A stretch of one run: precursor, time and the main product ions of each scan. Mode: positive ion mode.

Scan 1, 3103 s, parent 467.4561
123.1497 = 2%
137.1232 = 2%
155.1653 = 3%
165.2040 = 2%
169.2142 = 12%
183.1542 = 4%
201.1428 = 3%
257.2257 = 2%
267.3193 = 2%
309.3753 = 2%
326.3845 = 2%
327.3867 = 2%
337.3880 = 2%
340.3833 = 5%
382.4635 = 2%
389.4275 = 2%
393.4731 = 3%
397.4665 = 5%
411.2957 = 18%
412.3878 = 5%
431.4634 = 7%
432.4474 = 2%
449.5238 = 100%

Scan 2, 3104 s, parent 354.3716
103.0743 = 100%
118.8986 = 2%
141.1439 = 2%
155.0346 = 2%
175.0665 = 65%
193.2226 = 2%
267.1801 = 4%
284.3309 = 3%
298.3409 = 11%
308.3466 = 3%
318.3576 = 3%
336.3448 = 25%
337.2882 = 27%

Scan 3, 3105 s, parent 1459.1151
685.7498 = 2%
703.0339 = 3%
703.7009 = 51%
704.6949 = 1%
717.6923 = 3%
756.6514 = 86%
757.6722 = 2%
770.6556 = 8%
859.8024 = 1%
880.7073 = 2%
886.8439 = 1%
939.7197 = 100%
940.6199 = 3%
1400.2795 = 1%

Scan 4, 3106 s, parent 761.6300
169.1503 = 2%
184.1368 = 100%
185.1379 = 9%
186.0822 = 4%
218.2076 = 2%
267.0211 = 4%
356.1034 = 4%
430.1725 = 8%
481.6653 = 4%
504.2701 = 8%
505.3064 = 11%
506.3206 = 9%
557.5861 = 3%
576.0692 = 21%
576.6918 = 88%
582.6129 = 3%
588.8013 = 4%
590.7043 = 4%
620.4780 = 40%
629.8029 = 5%
631.5747 = 4%
644.5640 = 2%
702.6949 = 14%
703.8003 = 5%
705.9973 = 5%
726.7213 = 3%
743.8475 = 36%
744.6637 = 4%

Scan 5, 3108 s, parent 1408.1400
367.2184 = 1%
685.6195 = 2%
686.6689 = 3%
687.7327 = 1%
702.8757 = 3%
703.7078 = 74%
704.6755 = 100%
705.6617 = 33%
706.4314 = 1%
717.7036 = 4%
718.7480 = 4%
719.8030 = 2%
807.7677 = 1%
886.7394 = 43%
887.7550 = 69%
888.7540 = 30%

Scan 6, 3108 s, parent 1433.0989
685.6561 = 3%
703.6456 = 65%
704.5416 = 1%
717.6672 = 2%
730.6141 = 88%
731.2928 = 2%
744.6046 = 9%
815.9753 = 1%
833.7670 = 1%
854.6129 = 1%
886.7694 = 1%
912.6881 = 3%
913.7129 = 100%
914.4076 = 4%
1374.3094 = 2%

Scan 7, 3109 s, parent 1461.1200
685.6960 = 2%
686.6520 = 2%
703.6705 = 45%
704.6863 = 51%
705.6917 = 14%
717.6965 = 2%
718.7052 = 2%
719.8125 = 1%
730.6438 = 14%
731.6786 = 6%
744.7880 = 2%
745.6663 = 1%
756.6908 = 61%
757.6725 = 81%
758.6886 = 22%
770.8170 = 6%
771.7407 = 8%
772.7684 = 2%
859.7491 = 1%
860.8069 = 2%
881.6996 = 2%
887.9111 = 2%
939.7444 = 68%
940.7463 = 100%
941.7578 = 36%
1401.3268 = 3%
1402.3253 = 2%

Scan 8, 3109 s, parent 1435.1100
685.7562 = 2%
686.6920 = 2%
702.6995 = 1%
703.7213 = 46%
704.6930 = 53%
705.6890 = 14%
717.7327 = 2%
718.8629 = 3%
719.8187 = 1%
730.6747 = 61%
731.6806 = 73%
732.6877 = 25%
744.7525 = 6%
745.6992 = 9%
746.6807 = 2%
834.8014 = 2%
855.7539 = 1%
886.8142 = 1%
887.8502 = 1%
913.7489 = 59%
914.7639 = 100%
915.7687 = 38%
916.8163 = 1%
1375.2998 = 2%
1376.3984 = 2%

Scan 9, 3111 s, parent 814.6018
184.1635 = 32%
283.3104 = 33%
361.7561 = 2%
488.6954 = 2%
504.5512 = 2%
573.4568 = 3%
576.7900 = 2%
601.6365 = 4%
614.7709 = 5%
625.7408 = 2%
627.6394 = 12%
628.7878 = 22%
629.6540 = 100%
630.2675 = 2%
631.6984 = 6%
652.1182 = 4%
654.6182 = 3%
661.6839 = 1%
697.6301 = 2%
702.7853 = 3%
716.8812 = 2%
724.7108 = 5%
738.9734 = 2%
755.6605 = 6%
756.6899 = 29%
778.8041 = 4%
783.0033 = 2%
796.7675 = 32%

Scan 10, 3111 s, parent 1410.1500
98.9841 = 2%
104.1070 = 1%
124.9996 = 5%
184.0728 = 100%
185.0766 = 21%
186.0772 = 11%
187.0802 = 1%

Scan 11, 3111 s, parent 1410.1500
685.7351 = 1%
686.8033 = 3%
687.7524 = 2%
688.7587 = 1%
703.6945 = 30%
704.7142 = 83%
705.7059 = 100%
706.6986 = 55%
707.6970 = 13%
717.7562 = 1%
718.7880 = 4%
719.7299 = 4%
720.7576 = 2%
807.8861 = 1%
808.9503 = 1%
830.9055 = 1%
886.8929 = 14%
887.8292 = 39%
888.7948 = 68%
889.7980 = 60%
890.7664 = 14%
1391.3674 = 2%

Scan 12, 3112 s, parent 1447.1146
685.7525 = 2%
690.6482 = 1%
703.7020 = 56%
717.6578 = 3%
743.5728 = 2%
744.6873 = 84%
745.7089 = 2%
758.7001 = 10%
847.8571 = 2%
868.7266 = 2%
886.9088 = 2%
927.7238 = 100%
928.3955 = 2%
1388.3604 = 1%

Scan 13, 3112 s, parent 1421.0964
685.6451 = 2%
703.6676 = 64%
704.4388 = 2%
717.7504 = 3%
718.6638 = 82%
719.7228 = 2%
732.6759 = 8%
821.8418 = 2%
842.6901 = 2%
886.8047 = 1%
901.7388 = 100%
902.5508 = 2%
1362.2244 = 1%

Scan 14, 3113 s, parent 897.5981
208.0130 = 16%
278.2530 = 14%
319.3046 = 16%
452.4382 = 17%
487.7443 = 14%
528.7627 = 16%
542.8795 = 10%
603.7222 = 16%
613.5111 = 11%
628.7097 = 10%
652.7241 = 12%
657.3628 = 14%
693.8859 = 11%
703.5129 = 37%
714.7966 = 29%
756.7864 = 47%
759.0012 = 22%
774.2019 = 16%
780.7689 = 42%
812.5610 = 13%
838.8722 = 14%
839.8503 = 17%
847.0082 = 10%
855.3290 = 16%
862.7074 = 16%
865.8480 = 31%
879.8363 = 100%
881.0046 = 26%

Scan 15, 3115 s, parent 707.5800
104.1068 = 1%
124.9993 = 3%
184.0727 = 100%
185.0764 = 41%
186.0771 = 45%
187.0806 = 11%
188.0815 = 2%

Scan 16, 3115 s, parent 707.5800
183.9999 = 100%
185.0032 = 44%
186.0330 = 45%
187.0522 = 11%
188.1526 = 2%
583.5063 = 2%
648.1741 = 2%
651.5588 = 2%
687.8445 = 2%
688.7008 = 9%
689.7725 = 18%

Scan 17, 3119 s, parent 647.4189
479.2339 = 6%
535.2959 = 50%
591.3585 = 100%
647.4213 = 88%

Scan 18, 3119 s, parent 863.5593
312.3896 = 2%
317.1733 = 2%
520.5693 = 10%
521.7455 = 22%
522.4670 = 3%
538.6218 = 2%
539.7094 = 10%
579.3881 = 2%
581.5862 = 2%
583.5050 = 2%
585.9346 = 2%
592.8777 = 2%
597.5135 = 3%
603.6569 = 31%
647.4208 = 2%
657.0770 = 2%
718.7319 = 2%
730.7167 = 6%
731.7281 = 6%
732.7579 = 15%
804.7653 = 3%
805.9346 = 3%
807.3556 = 2%
821.7965 = 2%
827.7755 = 2%
845.1661 = 8%
845.8264 = 100%
847.1273 = 2%

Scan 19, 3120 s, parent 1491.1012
685.5720 = 9%
703.7650 = 62%
704.7823 = 44%
705.7609 = 8%
726.6638 = 9%
730.7208 = 18%
732.8076 = 11%
735.1642 = 8%
745.7046 = 16%
756.7856 = 17%
757.6930 = 14%
759.8882 = 15%
760.7477 = 17%
761.8943 = 20%
769.8257 = 18%
786.7487 = 34%
787.8351 = 55%
788.8014 = 42%
799.7260 = 13%
800.9393 = 10%
801.9460 = 10%
911.7393 = 14%
969.8156 = 39%
970.9042 = 100%
971.7906 = 80%
1308.3531 = 8%
1432.2820 = 10%
1473.3363 = 18%

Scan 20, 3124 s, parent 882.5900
284.7277 = 11%
307.3538 = 11%
308.1310 = 20%
485.5296 = 17%
515.6232 = 18%
568.8738 = 11%
575.7205 = 11%
589.3829 = 13%
599.1075 = 15%
603.8344 = 29%
627.7057 = 18%
663.3821 = 18%
696.7151 = 29%
697.7430 = 27%
739.3745 = 14%
769.8524 = 18%
770.8962 = 27%
789.9337 = 11%
808.8094 = 10%
824.7166 = 28%
825.7307 = 18%
839.8440 = 12%
846.6731 = 18%
848.8984 = 12%
850.7007 = 23%
864.1464 = 62%
864.7917 = 100%
865.7056 = 70%

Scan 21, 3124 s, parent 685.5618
184.0329 = 79%
264.2700 = 3%
278.3045 = 1%
429.1680 = 2%
430.1371 = 3%
502.5677 = 30%
516.5930 = 5%
626.5429 = 100%
627.5121 = 2%
667.6660 = 3%

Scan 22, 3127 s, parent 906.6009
297.3358 = 30%
355.0481 = 36%
364.4361 = 34%
547.2963 = 19%
548.1252 = 21%
560.4288 = 16%
593.5288 = 37%
628.1333 = 15%
629.6007 = 23%
640.4603 = 33%
643.6920 = 19%
647.8687 = 36%
671.2637 = 16%
720.6908 = 31%
721.8668 = 20%
739.9880 = 28%
743.5964 = 16%
846.9321 = 24%
848.7660 = 100%
857.7236 = 23%
870.9297 = 27%
871.9034 = 24%
872.7723 = 29%
874.8876 = 20%
887.9198 = 72%
888.8242 = 64%
889.9585 = 51%
896.6874 = 26%

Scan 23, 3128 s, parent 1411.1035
703.7624 = 6%
704.7275 = 13%
705.7972 = 13%
706.6881 = 100%
707.6636 = 19%
708.6628 = 12%
709.7932 = 2%
720.6429 = 15%
721.7263 = 2%
722.7332 = 1%
791.8539 = 1%
830.9086 = 1%
888.5938 = 1%
889.7917 = 12%
890.8033 = 17%
891.7637 = 18%
892.7432 = 3%
1353.3156 = 3%

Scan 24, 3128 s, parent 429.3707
135.1622 = 1%
145.1776 = 1%
173.1288 = 15%
187.1363 = 2%
189.1794 = 1%
201.1661 = 100%
203.1768 = 1%
205.1340 = 2%
217.1926 = 5%
219.1331 = 11%
243.2031 = 9%
261.2626 = 2%
318.9419 = 3%
341.0902 = 35%
341.8622 = 1%
359.3221 = 1%
373.3359 = 2%
410.7126 = 3%
411.4685 = 9%

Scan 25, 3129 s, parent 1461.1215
703.6754 = 2%
704.7430 = 3%
706.6815 = 88%
707.6793 = 33%
720.6874 = 12%
721.7065 = 5%
730.7295 = 8%
731.6622 = 12%
732.6959 = 9%
733.6433 = 2%
745.6998 = 2%
746.7560 = 2%
756.7131 = 100%
757.7133 = 45%
758.7247 = 4%
759.7559 = 2%
760.8082 = 2%
770.7220 = 14%
771.7370 = 6%
889.7336 = 5%
890.7451 = 2%
939.7731 = 7%
940.8713 = 6%
941.8513 = 4%
942.8086 = 4%
943.8005 = 2%
1403.2124 = 5%
1404.2281 = 5%

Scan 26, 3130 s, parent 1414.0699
706.6835 = 89%
707.6594 = 100%
708.6440 = 27%
709.6906 = 1%
720.6982 = 12%
721.6694 = 15%
722.7214 = 4%
791.7792 = 1%
792.8721 = 1%
889.7678 = 4%
890.7693 = 7%
891.7571 = 3%
892.7936 = 1%
1354.2684 = 4%
1355.3053 = 3%

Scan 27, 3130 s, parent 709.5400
124.9994 = 3%
184.0727 = 100%
185.0764 = 32%
186.0771 = 25%
187.0804 = 3%

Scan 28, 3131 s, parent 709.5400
184.0406 = 100%
185.0414 = 33%
186.0433 = 18%

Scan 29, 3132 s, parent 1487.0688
703.7684 = 2%
704.7385 = 3%
705.7799 = 3%
706.6443 = 77%
707.7832 = 2%
720.7314 = 9%
730.6480 = 14%
731.7301 = 16%
732.6471 = 5%
744.6777 = 4%
745.7963 = 2%
756.7098 = 16%
757.7124 = 18%
758.7156 = 7%
771.9175 = 3%
780.8198 = 3%
782.0023 = 7%
782.7027 = 100%
783.7034 = 8%
784.8031 = 6%
785.7797 = 2%
796.7233 = 13%
889.8367 = 4%
965.7424 = 10%
966.8040 = 7%
967.7946 = 6%
1428.2919 = 2%
1429.2880 = 7%

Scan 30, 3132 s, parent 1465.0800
706.6320 = 55%
707.6793 = 97%
708.6856 = 65%
709.7410 = 11%
720.7080 = 8%
721.7336 = 12%
722.7160 = 12%
733.7400 = 3%
734.6791 = 2%
756.6626 = 55%
757.6732 = 100%
758.6742 = 83%
759.7745 = 22%
760.7620 = 2%
761.7528 = 2%
762.7939 = 4%
770.7294 = 6%
771.7018 = 17%
772.7101 = 12%
773.8008 = 3%
889.7202 = 3%
890.7816 = 7%
891.7488 = 4%
940.7655 = 6%
941.7291 = 6%
944.9727 = 3%
1405.2737 = 9%
1406.2805 = 4%

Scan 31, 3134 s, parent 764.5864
184.0832 = 2%
577.7608 = 12%
578.6337 = 17%
579.6036 = 80%
580.6100 = 2%
623.6411 = 3%
706.6381 = 100%
707.6216 = 1%
746.8596 = 1%

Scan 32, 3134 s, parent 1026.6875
522.6073 = 22%
540.6315 = 100%
541.5531 = 2%
702.0814 = 6%
702.7211 = 19%
864.7000 = 37%
865.4530 = 1%
1008.9252 = 6%

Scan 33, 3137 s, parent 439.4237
115.1112 = 100%
124.1156 = 2%
136.1685 = 1%
138.0699 = 2%
140.1283 = 8%
153.1575 = 10%
154.1997 = 1%
156.1537 = 2%
171.1536 = 56%
173.1309 = 1%
185.1336 = 58%
199.2345 = 3%
200.1873 = 31%
201.1588 = 4%
229.1204 = 1%
284.3170 = 3%
298.3525 = 2%
383.4255 = 5%
421.4855 = 19%
422.4659 = 3%

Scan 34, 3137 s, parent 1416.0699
98.9840 = 1%
124.9994 = 5%
184.0727 = 100%
185.0763 = 23%
186.0770 = 12%
187.0804 = 1%
198.0883 = 1%
707.5388 = 2%
708.5415 = 2%
709.5458 = 2%

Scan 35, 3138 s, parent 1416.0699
706.6208 = 36%
707.6429 = 87%
708.6511 = 100%
709.6436 = 53%
710.6699 = 10%
720.6560 = 5%
721.6580 = 11%
722.6434 = 15%
723.6796 = 7%
724.6671 = 2%
793.8176 = 1%
890.7433 = 3%
891.8165 = 7%
892.7656 = 4%
893.7755 = 1%
1355.3966 = 1%
1356.2264 = 5%
1357.2323 = 3%

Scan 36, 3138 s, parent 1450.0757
704.7785 = 1%
706.6552 = 93%
707.4890 = 3%
719.9351 = 1%
720.7458 = 11%
731.7413 = 1%
744.6769 = 100%
745.7195 = 4%
758.6988 = 14%
791.8530 = 2%
868.8105 = 1%
889.7985 = 6%
927.7764 = 7%
928.8881 = 1%
1391.2200 = 7%

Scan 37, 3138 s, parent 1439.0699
706.6592 = 54%
707.6857 = 100%
708.6509 = 64%
709.6377 = 15%
720.6952 = 9%
721.6929 = 14%
722.7422 = 10%
723.7360 = 1%
729.7357 = 1%
730.6766 = 50%
731.6583 = 86%
732.6467 = 85%
733.6168 = 27%
744.7957 = 8%
745.6775 = 15%
746.7333 = 11%
747.8169 = 3%
793.8188 = 2%
816.8040 = 2%
889.6772 = 3%
890.7347 = 5%
891.7728 = 5%
913.7275 = 1%
914.6869 = 6%
915.7031 = 6%
916.7411 = 1%
1379.2444 = 7%
1380.2795 = 4%

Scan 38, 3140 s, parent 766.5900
95.0854 = 6%
98.9068 = 4%
101.9729 = 4%
119.0852 = 4%
144.8154 = 4%
146.9814 = 44%
155.0096 = 6%
156.8096 = 4%
184.0728 = 100%
185.0760 = 6%
232.1192 = 4%
374.7097 = 4%
554.4343 = 4%
561.4846 = 13%
583.4681 = 33%
586.9742 = 4%
696.2690 = 5%
707.4619 = 13%
738.8347 = 4%

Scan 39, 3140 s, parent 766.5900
184.0656 = 7%
247.1887 = 3%
375.3386 = 3%
377.3867 = 7%
390.3103 = 4%
451.9554 = 2%
510.7025 = 2%
514.4254 = 2%
579.8661 = 12%
580.6245 = 5%
581.7159 = 13%
583.6107 = 23%
608.5550 = 2%
612.8333 = 2%
625.7289 = 33%
630.7620 = 2%
631.7059 = 2%
679.5322 = 2%
690.8994 = 2%
692.7174 = 2%
706.7985 = 3%
707.5835 = 99%
708.6807 = 100%
710.5159 = 3%
729.0347 = 2%
731.9204 = 2%
748.7434 = 14%
749.6833 = 13%

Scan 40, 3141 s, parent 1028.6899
522.6427 = 13%
523.6224 = 19%
524.7039 = 20%
525.6977 = 2%
533.7325 = 2%
540.7147 = 61%
541.6715 = 82%
542.6746 = 100%
543.7089 = 4%
627.6781 = 2%
701.5994 = 3%
702.8420 = 10%
703.8319 = 18%
704.8317 = 18%
746.7197 = 2%
862.9429 = 2%
864.2855 = 2%
865.2814 = 3%
866.0334 = 29%
866.7837 = 75%
867.6757 = 2%
915.9016 = 4%
916.9160 = 2%
931.1195 = 2%
992.3784 = 2%
994.1003 = 3%
1010.2522 = 5%
1011.0609 = 12%

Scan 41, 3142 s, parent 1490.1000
706.6832 = 69%
707.6707 = 75%
708.6493 = 17%
720.7177 = 9%
721.7198 = 11%
722.7980 = 4%
728.6415 = 3%
744.8059 = 1%
782.6985 = 71%
783.7122 = 100%
784.6920 = 29%
785.4067 = 2%
796.7003 = 11%
797.7395 = 14%
798.7057 = 5%
889.9287 = 3%
890.8718 = 6%
891.7776 = 2%
965.7898 = 2%
966.8287 = 5%
967.8468 = 1%
1430.3146 = 6%
1431.2871 = 4%

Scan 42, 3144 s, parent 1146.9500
295.3100 = 23%
311.3590 = 19%
321.3445 = 9%
343.3010 = 19%
361.8047 = 15%
506.3609 = 17%
575.4293 = 9%
577.3521 = 21%
588.5305 = 14%
592.5486 = 22%
638.6216 = 10%
697.4655 = 19%
706.7417 = 60%
707.7144 = 70%
776.9066 = 6%
850.0596 = 20%
866.9818 = 15%
952.2247 = 17%
963.1633 = 8%
964.4922 = 72%
992.9868 = 26%
1005.0983 = 71%
1033.9762 = 63%
1035.0366 = 100%
1085.7397 = 13%
1086.8508 = 15%
1129.1716 = 83%
1130.1959 = 18%

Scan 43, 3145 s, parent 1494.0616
706.6089 = 100%
707.7975 = 42%
708.6902 = 12%
709.7180 = 23%
711.7610 = 6%
718.7528 = 5%
721.7852 = 9%
726.8973 = 4%
730.6820 = 11%
760.8828 = 6%
762.6639 = 10%
763.8662 = 8%
769.4850 = 4%
785.8651 = 18%
786.7212 = 27%
787.8013 = 38%
788.7458 = 49%
801.8326 = 5%
802.8342 = 8%
889.9039 = 3%
890.8254 = 3%
891.8041 = 4%
968.8265 = 5%
971.9172 = 9%
1041.7332 = 4%
1188.8488 = 6%
1467.3583 = 3%
1476.2239 = 11%

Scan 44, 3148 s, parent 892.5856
227.2482 = 18%
283.2344 = 23%
290.1032 = 21%
294.1849 = 8%
309.3608 = 12%
563.4813 = 7%
565.7146 = 7%
599.1416 = 22%
599.7686 = 16%
603.5392 = 16%
616.8268 = 7%
676.6360 = 10%
697.7281 = 7%
706.7406 = 21%
708.8772 = 14%
709.7357 = 14%
721.6887 = 10%
724.6063 = 15%
753.8877 = 14%
761.8679 = 8%
791.0980 = 9%
815.5364 = 7%
832.7865 = 14%
833.8534 = 7%
834.7668 = 23%
860.8372 = 19%
874.8035 = 100%
875.7867 = 16%

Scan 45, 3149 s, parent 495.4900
123.0915 = 3%
138.1681 = 9%
140.1223 = 1%
156.1469 = 21%
341.3510 = 2%
366.4468 = 8%
396.4451 = 10%
406.4716 = 7%
438.4731 = 7%
439.4027 = 8%
462.5439 = 29%
463.5056 = 2%
476.5618 = 8%
478.5832 = 7%
479.5686 = 39%
480.5412 = 100%
481.2260 = 4%

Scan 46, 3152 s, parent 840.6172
184.0290 = 100%
263.1086 = 3%
280.1323 = 3%
309.2488 = 10%
475.5786 = 3%
544.6399 = 3%
556.5781 = 3%
577.5472 = 5%
585.5324 = 3%
631.6988 = 3%
653.6576 = 12%
654.7050 = 12%
655.6747 = 99%
699.9117 = 3%
707.6409 = 11%
708.7522 = 20%
709.7202 = 40%
712.8907 = 3%
722.9642 = 3%
727.6721 = 5%
728.7275 = 4%
780.6982 = 3%
782.0457 = 5%
782.8279 = 15%
795.6888 = 4%
808.9458 = 3%
822.7400 = 43%
823.9332 = 5%

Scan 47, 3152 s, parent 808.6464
95.0854 = 1%
124.9996 = 2%
184.0728 = 35%
185.0766 = 4%
186.0770 = 2%
227.2000 = 98%
255.2311 = 18%
283.2626 = 100%

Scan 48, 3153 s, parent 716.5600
184.0386 = 100%
185.0036 = 3%
283.2518 = 2%
309.2737 = 1%
476.5349 = 1%
573.6127 = 12%
574.6118 = 63%
575.5665 = 91%
576.4969 = 3%
603.5365 = 4%
604.6465 = 1%
613.7432 = 1%
658.6576 = 1%
660.5721 = 1%
697.6519 = 2%
698.6764 = 4%
699.6721 = 1%

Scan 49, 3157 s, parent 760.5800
184.0903 = 100%
185.0332 = 9%
186.0591 = 7%
187.1240 = 2%
309.3250 = 2%
505.2524 = 1%
575.6077 = 50%
576.5004 = 2%
619.6400 = 16%
648.6731 = 2%
700.8314 = 1%
701.6583 = 2%
702.8076 = 1%
717.4922 = 1%
741.8169 = 1%
742.7449 = 17%
743.6494 = 2%

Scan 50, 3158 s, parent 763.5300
124.9991 = 1%
149.8281 = 1%
184.0727 = 100%
185.0762 = 15%
237.2201 = 1%
239.2351 = 1%
324.2559 = 1%
410.9137 = 1%
449.4974 = 1%
577.5162 = 4%
578.5211 = 40%
665.4467 = 2%
706.5343 = 1%

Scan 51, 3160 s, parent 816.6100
184.0500 = 100%
185.2159 = 1%
528.5187 = 1%
561.6131 = 2%
629.6815 = 9%
630.7031 = 10%
631.6558 = 62%
632.6456 = 1%
633.7266 = 2%
675.6567 = 1%
704.7906 = 2%
718.6681 = 1%
756.7976 = 2%
757.6520 = 3%
758.7051 = 2%
798.1113 = 3%
798.8027 = 9%
799.7234 = 1%

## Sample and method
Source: Homo sapiens
Instrument: LTQ Orbitrap Velos
Method: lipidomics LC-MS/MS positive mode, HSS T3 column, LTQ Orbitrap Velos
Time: 0 h
Material: primary human airway epithelial cells
Treatment: mock infection
Dataset: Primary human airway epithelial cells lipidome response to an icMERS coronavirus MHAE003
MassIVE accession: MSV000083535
